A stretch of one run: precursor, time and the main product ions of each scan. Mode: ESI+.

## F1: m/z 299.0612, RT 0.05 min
> 10 %:
285.0274 268.9956 91.0578 73.0473 283.0491
≤ 10 %:
227.0399 93.0547 299.0598 267.0164 74.0240 58.9782

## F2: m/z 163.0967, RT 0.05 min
> 10 %:
91.0577 73.0473
≤ 10 %:
149.0448 93.0370 75.0265 135.0804 121.0647 123.0806 105.0702

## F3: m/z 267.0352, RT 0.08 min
> 10 %:
91.0578 73.0473 229.0010 252.9827 265.0177 267.0328
≤ 10 %:
247.0111 245.0975 78.0584

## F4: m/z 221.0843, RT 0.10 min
> 10 %:
91.0578 73.0474 221.0849

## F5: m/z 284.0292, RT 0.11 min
> 10 %:
269.9776 270.0017 91.0576 73.0473 269.0004

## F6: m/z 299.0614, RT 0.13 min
> 10 %:
285.0278 268.9982 91.0577 283.0498 73.0474
≤ 10 %:
227.0407 93.0549 225.0423 75.0443 221.0843 224.9482 299.0609 61.9287 262.8092

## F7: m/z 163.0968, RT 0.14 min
> 10 %:
91.0578 73.0474
≤ 10 %:
93.0370 149.0448 75.0266 135.0806 105.0700 121.0648

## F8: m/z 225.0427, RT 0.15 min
> 10 %:
225.0415
≤ 10 %:
211.0072 91.0577 209.0308 73.0473 209.0105 93.0546

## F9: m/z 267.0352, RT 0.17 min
> 10 %:
91.0579 73.0473 229.0005 252.9829 265.0209 227.0191
≤ 10 %:
181.1759 117.9129 104.0419 267.0331 134.8494 138.9693

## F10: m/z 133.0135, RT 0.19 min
> 10 %:
88.0219 105.0699
≤ 10 %:
77.0138 91.0543 91.8662 81.0529

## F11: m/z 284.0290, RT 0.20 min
> 10 %:
269.9780 91.0577 270.0027 224.9675 93.0546 260.7933 99.8713 167.1568

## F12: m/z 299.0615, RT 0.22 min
> 10 %:
299.0615 285.0270 268.9976 91.0580 283.0275 73.0474

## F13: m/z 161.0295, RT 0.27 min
> 10 %:
133.0345 161.0293 151.0450 133.0648 103.0243 121.0345
≤ 10 %:
105.0032 88.0219 119.0852 131.0191 86.0603 132.9580 91.0545 133.1013

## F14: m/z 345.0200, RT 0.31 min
> 10 %:
317.0239 317.0591 253.0269 299.0135
≤ 10 %:
141.9951 251.0473 149.0115 177.0073 70.0655 196.9997 160.0050 239.0108 181.0962 215.0096

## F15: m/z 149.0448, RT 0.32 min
> 10 %:
111.0235 121.0284 97.0077 91.0577 125.0027 149.0436 112.0279 57.0341 93.0369 73.0473 139.0166 103.0229 90.9483 72.9376

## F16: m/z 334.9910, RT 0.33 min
> 10 %:
317.0243 181.0969 253.0275 261.9803 289.0023 334.9887 317.0600 270.9927
≤ 10 %:
299.0133 221.1374 251.0492 286.8611 113.9999 190.9791

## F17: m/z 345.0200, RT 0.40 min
> 10 %:
317.0245 253.0266 299.0154
≤ 10 %:
251.0472 250.9614 215.0120 269.0220 160.0058 141.9954 60.0860 181.0977

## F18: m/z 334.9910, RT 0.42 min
> 10 %:
317.0249 253.0260 181.0964 334.9894 289.0020 261.9808 270.9913
≤ 10 %:
224.2435 299.0165 316.9861 251.0474 76.9507

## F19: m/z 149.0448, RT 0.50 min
> 10 %:
91.0578 93.0373 149.0450 121.0284 73.0474 75.0268 91.9987 121.0390

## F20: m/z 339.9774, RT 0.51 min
> 10 %:
304.0140 286.0028 258.0084 317.0335 273.0440
≤ 10 %:
55.9350 313.9988 275.0582 80.9105 144.9945 91.8903 84.9187 219.8533

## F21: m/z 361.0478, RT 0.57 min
> 10 %:
333.0527 209.0009 220.1499
≤ 10 %:
333.0068 227.0113 361.0468 315.0446 190.9869 347.0771 342.2635

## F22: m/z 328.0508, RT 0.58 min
> 10 %:
305.0345 253.9964 287.0236 205.9661 187.9558 70.0657
≤ 10 %:
259.0286 244.0187 269.0560 226.0015 290.1002 59.9931 272.0095 105.0010

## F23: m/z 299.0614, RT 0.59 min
> 10 %:
299.0612 285.0288 283.0292 220.8273
≤ 10 %:
268.9958 276.1219 269.0433 260.7326 73.0471 220.8059 273.0752 292.7241 91.0579 266.9972

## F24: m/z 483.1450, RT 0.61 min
> 10 %:
305.0345 218.9349 287.0250
≤ 10 %:
205.9669 323.0430 187.9559 259.0296 244.0192 303.3121 226.0515 70.0655 137.1065 254.8744 414.6680

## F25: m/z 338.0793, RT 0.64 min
> 10 %:
271.0737 315.0632 253.0627 297.0529 269.0581 287.0685 245.0217
≤ 10 %:
267.0411 227.0104 153.0657 167.1174 315.0255 141.9948 239.0468

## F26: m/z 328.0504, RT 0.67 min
> 10 %:
305.0341 205.9660 253.9977 287.0255 187.9560
≤ 10 %:
259.0297 224.9755 70.0655 244.0183 262.0299 261.9773 328.0505 220.8997

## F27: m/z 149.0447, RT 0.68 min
> 10 %:
91.0578 93.0373 149.0445 73.0472 121.0285 75.0266 82.0261 131.0229

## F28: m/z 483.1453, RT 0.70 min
> 10 %:
305.0348 205.9663 219.0078
≤ 10 %:
218.9717 262.0274 244.0187 63.9025 162.1059 52.0674 367.8472

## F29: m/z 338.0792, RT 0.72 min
> 10 %:
271.0739 315.0626 253.0628 297.0527 269.0582 287.0685 227.0110 153.0659 245.0225
≤ 10 %:
284.0064 204.1481 109.1230 317.9680 141.9956

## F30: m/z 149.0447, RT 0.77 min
> 10 %:
91.0578 149.0444 93.0371 73.0473 121.0283 75.0266
≤ 10 %:
71.9695 84.0325 93.0703 56.9227 61.0178

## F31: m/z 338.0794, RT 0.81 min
> 10 %:
271.0737 315.0637 253.0625 297.0536 269.0584 287.0670 227.0101 245.0209 220.0478
≤ 10 %:
153.0658 167.1174 179.1167 160.0043 267.0397

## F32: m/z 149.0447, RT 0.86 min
> 10 %:
91.0577 149.0445 93.0373 73.0474 121.0282 75.0265 121.0401
≤ 10 %:
131.0496 115.9697

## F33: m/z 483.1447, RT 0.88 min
> 10 %:
305.0343 287.0239 218.9071
≤ 10 %:
218.8811 244.0179 187.9554 205.9657 259.0294 303.3220 483.1434 262.0291 389.6905 182.9179 55.9484

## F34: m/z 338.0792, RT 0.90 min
> 10 %:
271.0734 315.0628 253.0629 297.0528 269.0581 287.0688 245.0210 227.0105 220.0593
≤ 10 %:
267.0423 153.0656 167.1164 239.0478 243.0044

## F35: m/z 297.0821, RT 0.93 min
> 10 %:
283.0300 271.0737 266.9985 91.0578 253.0639 73.0473 281.0494 225.0433 269.0575 245.0209 227.0116 287.0672
≤ 10 %:
153.0656 267.0399

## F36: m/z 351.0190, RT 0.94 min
> 10 %:
333.0523 351.0187 261.9793 209.0004 107.0490
≤ 10 %:
224.9798 74.0969 95.9660

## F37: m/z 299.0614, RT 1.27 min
> 10 %:
299.0614 285.0265 283.0302 268.9973 91.0578
≤ 10 %:
224.9736 199.1162 183.1986 85.0435 85.9796

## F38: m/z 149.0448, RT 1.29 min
> 10 %:
91.0578 149.0449 93.0372 73.0475 121.0290 75.0267 65.0391
≤ 10 %:
97.0601 72.0290 55.9424 93.0702 121.0372 93.8777

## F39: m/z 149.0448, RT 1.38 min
> 10 %:
91.0580 149.0445 93.0373 73.0472 121.0285 75.0268 115.9703 65.0392 93.0705 133.0144 136.0019
≤ 10 %:
103.0200

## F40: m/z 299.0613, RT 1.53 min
> 10 %:
299.0614 285.0286 283.0301 268.9956 221.0761 91.0575
≤ 10 %:
281.0537 188.0497 221.1040 118.8725 221.1872 106.8632 96.9639

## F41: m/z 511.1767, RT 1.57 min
> 10 %:
319.0502 301.0379 205.9665
≤ 10 %:
258.0335 187.9560 303.3244 194.8839 196.8867

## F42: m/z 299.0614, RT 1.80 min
> 10 %:
299.0609 285.0283 222.2563 283.0287
≤ 10 %:
268.9989 222.2778 60.0565 73.0475

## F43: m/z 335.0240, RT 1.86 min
> 10 %:
317.0576 335.0241 261.9786
≤ 10 %:
317.0164 271.0503 299.0477 225.2735 243.9695 257.9987 199.9900

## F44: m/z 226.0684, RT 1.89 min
> 10 %:
226.0688 208.0597 180.0647
≤ 10 %:
212.0574 184.0623 120.0555 183.0552 88.0899 125.9305

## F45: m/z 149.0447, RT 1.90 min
> 10 %:
91.0578 149.0443 93.0370 121.0287 73.0473 75.0266 119.0018 121.0478 115.9700 131.0494
≤ 10 %:
65.0389 133.0144 107.9063 73.9957

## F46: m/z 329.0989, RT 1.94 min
> 10 %:
301.0854 329.1007 319.0961 255.0618
≤ 10 %:
84.9603 283.0761 224.9759

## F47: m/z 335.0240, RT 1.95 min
> 10 %:
317.0578 335.0238 261.9799
≤ 10 %:
317.0165 224.9982 299.0479 78.8963 327.2364 82.0857 83.9040

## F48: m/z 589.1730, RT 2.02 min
> 10 %:
317.0579 345.0513
≤ 10 %:
318.0609 173.1200 303.3434 299.0456 323.2773 545.8906 306.8955 70.0654 437.2152 273.8442 244.2547

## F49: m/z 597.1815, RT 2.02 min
> 10 %:
343.0762 569.1837 353.0590
≤ 10 %:
225.0010 278.2144 248.1443 132.0886 54.0671 220.9882

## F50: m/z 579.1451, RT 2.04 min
> 10 %:
335.0239 317.0574 220.8399
≤ 10 %:
261.9809 303.3388 168.1873 93.0103 358.0415 534.0278 499.7519 183.1495

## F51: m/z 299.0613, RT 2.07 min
> 10 %:
299.0611 285.0293 271.0515 221.9782 283.0302
≤ 10 %:
91.0549 73.0471 267.2972 163.9473 164.9992

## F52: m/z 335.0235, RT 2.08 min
> 10 %:
317.0576 335.0238 261.9801
≤ 10 %:
271.0506 299.0469 243.9693 315.0647

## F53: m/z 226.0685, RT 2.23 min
> 10 %:
226.0688 208.0591 180.0648
≤ 10 %:
212.0574 198.0635 170.0680 184.0629 220.9914 130.0728 142.0730 220.9664 72.9544 90.9535 70.0544

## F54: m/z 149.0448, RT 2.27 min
> 10 %:
91.0578 149.0455 121.0284 73.0473 93.0373 75.0266 131.0490 121.0387 65.0393 121.0643 116.9657 93.0699
≤ 10 %:
96.0994

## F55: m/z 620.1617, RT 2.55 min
> 10 %:
348.0819 302.0763 272.0659 378.0927 284.0661 231.0394 225.0652
≤ 10 %:
396.1034 162.0183 279.0602 233.0542 207.0544 324.0963 203.0448

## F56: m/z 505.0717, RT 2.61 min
> 10 %:
505.0715 479.0903 301.0401 275.0601 220.8193 453.1129
≤ 10 %:
383.9250

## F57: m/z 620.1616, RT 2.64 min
> 10 %:
348.0816 302.0778 272.0657 378.0932 284.0667 162.0184 231.0399 225.0651
≤ 10 %:
396.1026 233.0562 324.0973 256.0695 179.0446 348.0324

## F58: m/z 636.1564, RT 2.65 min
> 10 %:
348.0820 302.0768 272.0660 378.0921 284.0657 231.0401
≤ 10 %:
162.0186 396.1028 241.0602 256.0710 348.0319 179.0446 111.0556 272.0340

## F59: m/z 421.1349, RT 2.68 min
> 10 %:
259.0708 358.1027 305.0759 188.0341 229.0609 201.0651 231.0764
≤ 10 %:
277.0804 222.0207 287.0644 376.1112 178.0490 206.0433 358.1544

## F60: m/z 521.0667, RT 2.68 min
> 10 %:
521.0665 495.0846 503.0547
≤ 10 %:
273.0442 224.9966 469.1071 232.2877 110.0162

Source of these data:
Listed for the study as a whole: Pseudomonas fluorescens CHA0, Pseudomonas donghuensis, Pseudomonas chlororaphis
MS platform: Q Exactive HF
Preparation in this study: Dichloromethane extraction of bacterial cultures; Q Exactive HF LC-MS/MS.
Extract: dichloromethane
Dataset: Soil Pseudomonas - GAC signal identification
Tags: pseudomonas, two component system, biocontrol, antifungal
